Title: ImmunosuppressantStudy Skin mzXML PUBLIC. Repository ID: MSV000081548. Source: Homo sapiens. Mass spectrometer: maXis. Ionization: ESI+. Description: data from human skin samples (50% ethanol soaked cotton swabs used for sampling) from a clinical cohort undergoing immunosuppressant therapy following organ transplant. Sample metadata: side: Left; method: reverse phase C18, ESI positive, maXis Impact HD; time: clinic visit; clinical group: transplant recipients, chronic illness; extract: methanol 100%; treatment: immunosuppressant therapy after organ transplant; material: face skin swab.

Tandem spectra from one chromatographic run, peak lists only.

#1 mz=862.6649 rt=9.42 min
BEGIN PEAKS
133.0872 (3)
147.0518 (1)
155.0943 (2)
191.1778 (1)
247.2402 (1)
258.2521 (2)
265.2584 (1)
279.1220 (1)
283.2620 (1)
295.2630 (1)
309.2791 (15)
310.2809 (6)
311.2930 (6)
312.3011 (2)
335.2916 (1)
353.2621 (1)
376.2284 (1)
377.1896 (1)
420.9043 (1)
497.2794 (1)
858.7031 (4)
859.2383 (1)
859.6511 (3)
859.7126 (2)
860.6125 (4)
860.7383 (2)
862.6648 (100)
END PEAKS

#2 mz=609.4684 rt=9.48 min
BEGIN PEAKS
109.0674 (4)
124.0877 (3)
137.0912 (4)
149.0948 (4)
159.1189 (3)
165.0889 (3)
175.0870 (3)
177.1563 (4)
181.0875 (4)
195.9676 (3)
228.2086 (3)
229.1029 (3)
233.1865 (4)
268.2649 (4)
272.1176 (3)
273.1929 (4)
281.2565 (3)
283.2688 (2)
295.8967 (3)
299.1651 (5)
302.0672 (4)
311.2911 (3)
315.1543 (6)
327.2076 (2)
327.2335 (3)
329.2477 (3)
342.3146 (4)
348.2240 (3)
377.2675 (4)
438.3767 (3)
523.2883 (3)
549.4387 (4)
607.4241 (3)
607.4784 (3)
607.5329 (7)
609.4685 (100)
END PEAKS

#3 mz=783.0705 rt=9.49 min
BEGIN PEAKS
115.1111 (37)
117.0901 (38)
133.0880 (17)
173.1541 (100)
174.1573 (20)
175.1336 (22)
207.1376 (17)
231.1947 (33)
234.1775 (17)
245.1324 (16)
283.2628 (33)
289.2374 (39)
309.2773 (61)
310.2849 (25)
311.2946 (26)
312.2955 (17)
347.2820 (22)
371.2437 (21)
387.2706 (24)
429.2784 (17)
430.2860 (15)
501.2841 (22)
645.4494 (35)
780.8608 (61)
781.1920 (49)
781.5378 (26)
END PEAKS

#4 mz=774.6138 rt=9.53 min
BEGIN PEAKS
309.2824 (6)
771.5829 (2)
772.5641 (2)
774.6142 (100)
END PEAKS

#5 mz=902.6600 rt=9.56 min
BEGIN PEAKS
77.0040 (1)
93.0560 (1)
135.1166 (1)
151.0809 (1)
199.1693 (3)
200.1732 (2)
227.2013 (4)
228.2044 (3)
229.2046 (1)
255.2297 (1)
256.2363 (2)
283.1805 (1)
283.2207 (1)
283.2606 (4)
284.2653 (4)
285.2728 (2)
291.1569 (1)
309.2802 (2)
311.2983 (3)
312.2954 (2)
313.3022 (2)
351.2185 (1)
389.2410 (1)
487.3156 (1)
563.3815 (1)
720.7984 (1)
743.5807 (1)
765.6058 (1)
898.7015 (1)
899.3042 (1)
899.6310 (2)
899.6846 (2)
900.5647 (2)
900.6259 (1)
900.6890 (1)
902.6597 (100)
END PEAKS

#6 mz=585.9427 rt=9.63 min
BEGIN PEAKS
81.0722 (25)
85.1000 (36)
111.1199 (30)
117.0965 (38)
133.0878 (100)
158.9626 (22)
175.1150 (35)
194.1307 (31)
215.0383 (22)
233.1137 (30)
255.2321 (21)
283.2601 (53)
289.0686 (23)
289.1602 (42)
311.2904 (26)
331.1801 (45)
333.1926 (64)
334.1945 (39)
377.2128 (74)
378.2218 (24)
379.2164 (27)
399.2753 (28)
413.2661 (25)
419.2256 (45)
457.3263 (22)
569.3025 (31)
583.4916 (88)
END PEAKS

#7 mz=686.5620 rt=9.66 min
BEGIN PEAKS
283.2644 (1)
399.2133 (1)
401.2310 (2)
403.2466 (2)
431.2749 (1)
683.4885 (1)
683.5435 (3)
684.4859 (1)
684.5449 (1)
686.5613 (100)
END PEAKS

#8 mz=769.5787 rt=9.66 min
BEGIN PEAKS
227.2007 (2)
228.2053 (2)
229.2088 (1)
255.2324 (4)
256.2362 (3)
283.2631 (3)
284.2673 (3)
309.2800 (1)
311.2949 (1)
485.2890 (1)
766.6237 (1)
767.5399 (1)
769.5797 (100)
END PEAKS

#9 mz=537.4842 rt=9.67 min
BEGIN PEAKS
96.0868 (3)
114.1309 (4)
135.0031 (3)
137.0563 (3)
179.1126 (3)
195.9733 (3)
219.1047 (3)
221.0842 (4)
264.2635 (2)
281.2985 (3)
282.2760 (8)
284.2950 (2)
348.9826 (3)
386.1147 (3)
410.8821 (3)
463.1850 (3)
477.5277 (3)
495.2903 (3)
534.5365 (3)
535.2952 (3)
535.3939 (2)
535.4347 (5)
537.4849 (100)
END PEAKS

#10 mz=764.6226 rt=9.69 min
BEGIN PEAKS
133.0862 (1)
199.1694 (8)
200.1711 (2)
227.2015 (93)
228.2046 (15)
229.2050 (1)
255.2324 (51)
256.2351 (9)
257.2379 (1)
271.2296 (1)
283.2635 (100)
284.2667 (17)
285.2701 (2)
309.2770 (2)
311.2945 (12)
312.2978 (2)
764.6234 (9)
END PEAKS

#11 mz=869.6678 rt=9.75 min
BEGIN PEAKS
115.0772 (2)
133.0881 (2)
183.2121 (2)
227.1995 (2)
255.2330 (9)
256.2359 (7)
257.2386 (3)
269.2476 (6)
283.2643 (8)
284.2641 (2)
285.2712 (2)
291.2001 (2)
297.2798 (2)
309.2490 (1)
311.2932 (12)
312.2978 (9)
313.2986 (2)
359.2118 (1)
369.3700 (3)
395.2693 (2)
413.2662 (2)
513.3650 (1)
521.3484 (2)
583.4308 (2)
584.4291 (1)
587.3575 (2)
613.4103 (1)
797.5454 (2)
814.8796 (2)
865.7179 (2)
866.6347 (4)
866.7269 (3)
867.5174 (2)
867.6260 (2)
867.6777 (4)
869.6652 (100)
END PEAKS

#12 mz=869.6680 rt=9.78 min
BEGIN PEAKS
88.0460 (6)
107.0861 (6)
141.0862 (6)
165.0941 (6)
204.1327 (7)
233.1750 (6)
249.1521 (10)
253.2920 (9)
255.2345 (20)
256.2386 (13)
269.2479 (17)
283.2609 (16)
284.2689 (7)
297.2841 (16)
301.1749 (6)
309.2789 (26)
311.2908 (14)
312.2999 (8)
313.3050 (8)
314.2213 (7)
333.1457 (9)
333.1865 (7)
403.2382 (7)
622.1476 (7)
735.4677 (6)
795.5574 (7)
846.8954 (8)
865.5654 (11)
865.6392 (6)
866.5723 (7)
866.6561 (8)
866.9079 (7)
867.0833 (7)
867.6149 (14)
867.7042 (16)
869.6638 (100)
END PEAKS

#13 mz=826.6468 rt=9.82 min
BEGIN PEAKS
115.0775 (5)
133.0906 (6)
151.1151 (6)
167.1134 (9)
181.0904 (6)
207.0998 (5)
227.2051 (8)
244.0861 (5)
268.2716 (6)
269.2460 (10)
283.1804 (5)
284.2724 (6)
294.2105 (5)
296.0888 (5)
309.2780 (23)
310.2835 (6)
311.2919 (21)
312.2980 (7)
399.1679 (5)
459.2725 (5)
487.3149 (6)
489.2838 (6)
496.8226 (5)
515.3606 (5)
564.8922 (5)
734.8688 (6)
771.5110 (5)
777.8353 (5)
807.1653 (8)
822.5749 (6)
823.5469 (15)
823.6224 (14)
824.0793 (8)
824.5704 (7)
824.6159 (6)
826.6453 (100)
END PEAKS

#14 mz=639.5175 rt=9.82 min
BEGIN PEAKS
87.0454 (4)
97.1026 (4)
101.0571 (4)
105.0618 (3)
111.1145 (4)
132.9884 (4)
163.0742 (3)
177.1088 (4)
180.0926 (3)
181.1231 (3)
253.1794 (4)
253.2159 (5)
255.2310 (6)
256.2366 (4)
257.2324 (4)
283.2645 (8)
284.2685 (3)
285.2754 (4)
309.2792 (8)
310.2733 (6)
327.1932 (5)
328.2117 (6)
331.1840 (5)
359.2014 (4)
419.3785 (4)
443.2564 (3)
445.1956 (3)
559.4622 (3)
579.3964 (4)
619.4637 (4)
636.5257 (4)
636.6476 (4)
637.4028 (8)
637.4403 (3)
637.5197 (36)
639.5181 (100)
END PEAKS

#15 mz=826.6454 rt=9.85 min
BEGIN PEAKS
97.0654 (2)
133.0835 (4)
173.1479 (3)
227.2041 (4)
229.1966 (3)
233.1479 (3)
241.2158 (4)
255.2302 (7)
256.2358 (9)
256.2816 (2)
269.2477 (6)
283.2656 (7)
284.2621 (3)
285.2780 (3)
297.2808 (4)
303.1934 (3)
309.2780 (7)
311.2955 (3)
312.2966 (5)
313.2990 (2)
438.7943 (2)
467.7992 (3)
485.2818 (4)
537.3538 (2)
543.3008 (3)
580.3461 (3)
709.5351 (3)
777.8411 (3)
797.2217 (3)
822.6746 (3)
823.5477 (6)
823.6207 (4)
824.2281 (4)
824.5653 (4)
824.6204 (3)
826.6442 (100)
END PEAKS

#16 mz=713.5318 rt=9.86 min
BEGIN PEAKS
121.1040 (6)
125.0914 (6)
144.0753 (6)
152.1230 (6)
173.1558 (9)
177.1105 (7)
179.1261 (6)
223.1768 (6)
248.2354 (6)
283.1772 (7)
309.2784 (31)
310.2787 (14)
311.2953 (42)
312.2985 (23)
328.2627 (6)
339.3274 (8)
343.2220 (6)
387.2276 (6)
399.2133 (6)
401.2312 (100)
402.2335 (31)
403.2424 (10)
429.2623 (16)
431.2766 (21)
432.2922 (6)
449.9649 (6)
575.4646 (6)
587.4651 (16)
588.4705 (8)
643.5248 (18)
644.5134 (8)
647.4134 (7)
691.1063 (6)
711.5091 (15)
711.5585 (7)
713.5325 (58)
END PEAKS

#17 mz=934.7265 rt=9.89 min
BEGIN PEAKS
95.0900 (5)
109.1013 (7)
111.0837 (4)
123.0420 (4)
133.0879 (10)
165.0943 (5)
181.1253 (4)
261.1503 (5)
291.2705 (5)
309.2325 (7)
309.2798 (56)
310.2821 (11)
333.1621 (5)
339.3252 (13)
340.3322 (6)
349.1801 (5)
353.3044 (5)
404.2730 (4)
485.3188 (5)
588.3951 (5)
632.4785 (4)
640.4307 (5)
763.5502 (5)
877.5867 (5)
881.6172 (4)
902.0990 (6)
930.6721 (6)
930.7727 (6)
931.1190 (7)
931.6806 (7)
931.7568 (5)
932.5753 (8)
932.7025 (11)
932.9443 (7)
933.0270 (5)
934.7227 (100)
END PEAKS

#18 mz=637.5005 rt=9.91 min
BEGIN PEAKS
86.1057 (5)
104.0081 (5)
107.0882 (4)
135.1165 (5)
139.1250 (4)
143.1040 (5)
144.0776 (6)
149.0949 (4)
151.1154 (5)
153.1316 (6)
195.1823 (5)
199.1671 (4)
233.1721 (4)
235.1009 (4)
238.1243 (5)
242.2202 (4)
253.2047 (5)
255.2339 (13)
263.9671 (4)
280.9228 (4)
283.2627 (13)
291.1510 (4)
295.8937 (5)
299.1561 (8)
309.2815 (9)
311.1767 (4)
311.2933 (5)
312.0049 (5)
315.1858 (5)
317.8792 (6)
342.1863 (5)
411.2132 (4)
539.3448 (5)
618.6161 (4)
635.5117 (10)
637.4999 (100)
END PEAKS
